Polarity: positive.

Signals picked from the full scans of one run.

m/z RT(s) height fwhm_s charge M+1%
541.548 948 1.6e1 4 - -
698.607 948 7.1e0 3 - -
620.618 948 3.8e1 4 - -
512.522 948 2.6e1 5 - -
245.879 948 2.6e1 3 - -
607.589 948 2.4e1 5 - -
643.604 948 1.3e1 6 - -
536.521 949 3.6e1 15 - -
568.573 949 3.5e1 5 - -
117.964 949 1.2e1 5 - -
282.907 949 8.2e0 5 - -
538.529 949 3.9e1 4 - -
522.495 949 3.1e1 9 - -
124.085 949 9.8e0 10 - -
618.592 950 3.5e1 9 - -
638.649 950 3.3e1 6 - -
577.550 950 2.5e1 4 - -
605.572 950 2.1e1 4 - -
927.240 950 1.9e1 6 - -
217.113 950 1.2e1 4 - -
531.384 950 1.0e1 4 - -
660.647 950 2.6e1 6 - -
523.490 950 1.8e1 6 - -
751.518 950 7.1e0 5 - -
596.607 951 2.9e1 5 - -
610.625 951 2.6e1 3 - -
525.517 951 1.8e1 3 - -
484.472 951 1.5e1 5 - -
720.703 951 1.1e1 4 - -
706.715 951 1.0e1 5 - -
635.620 951 2.2e1 8 - -
546.491 951 1.9e1 3 - -
715.203 951 1.7e1 9 - -
215.135 951 1.3e1 5 - -
694.696 951 1.1e1 4 - -
606.597 952 3.8e1 4 - -
492.444 952 1.5e1 8 - -
583.597 952 1.5e1 6 - -
688.648 952 1.3e1 4 - -
340.349 952 7.1e0 3 - -
186.979 952 3.9e1 10 - -
301.141 952 1.2e1 3 - -
154.970 952 7.1e0 4 - -
656.612 953 2.4e1 4 - -
142.994 953 2.1e1 5 - -
494.468 953 1.4e1 5 - -
487.360 953 1.1e1 4 - -
696.635 953 1.0e1 2 - -
109.522 953 1.0e1 3 - -
738.664 953 9.1e0 6 - -
608.605 953 3.9e1 9 - -
524.516 953 3.6e1 8 - -
551.531 953 3.1e1 4 - -
498.498 953 2.6e1 3 - -
145.958 953 2.5e1 3 - -
241.885 953 2.0e1 7 - -
623.621 953 1.9e1 9 - -
183.961 953 1.1e1 5 - -
125.972 953 5.7e0 6 - -
598.617 954 1.5e1 6 - -
443.325 954 1.1e1 2 - -
652.667 954 2.7e1 3 - -
546.502 954 2.2e1 8 - -
109.522 954 1.0e1 3 - -
590.568 955 3.8e1 6 - -
512.516 955 2.1e1 5 - -
520.486 955 1.9e1 5 - -
656.597 955 1.4e1 6 - -
716.182 955 1.2e1 7 - -
102.507 955 7.1e0 4 - -
550.537 955 3.8e1 8 - -
596.599 955 3.1e1 5 - -
553.549 955 2.4e1 8 - -
548.515 956 3.6e1 13 - -
562.530 956 3.1e1 9 - -
574.532 956 2.9e1 5 - -
182.194 956 2.2e1 5 - -
676.669 956 2.1e1 8 - -
539.536 956 2.0e1 5 - -
674.642 956 2.0e1 3 - -
704.709 956 1.3e1 4 - -
117.957 956 1.0e1 4 - -
594.589 956 4.0e1 15 - -
245.885 956 2.5e1 5 - -
715.183 956 2.1e1 9 - -
101.011 956 1.5e1 7 - -
113.515 956 5.1e0 4 - -
165.993 957 1.8e1 6 - -
217.112 957 1.6e1 6 - -
170.094 957 1.1e1 3 - -
541.556 957 1.8e1 5 - -
651.667 957 1.6e1 5 - -
441.308 957 1.5e1 7 - -
500.514 957 1.0e1 3 - -
454.433 957 8.1e0 3 - -
142.094 957 6.1e0 6 - -
588.537 958 3.4e1 4 - -
102.129 958 2.8e1 12 - -
384.354 958 1.6e1 6 - -
928.236 958 1.2e1 4 - -
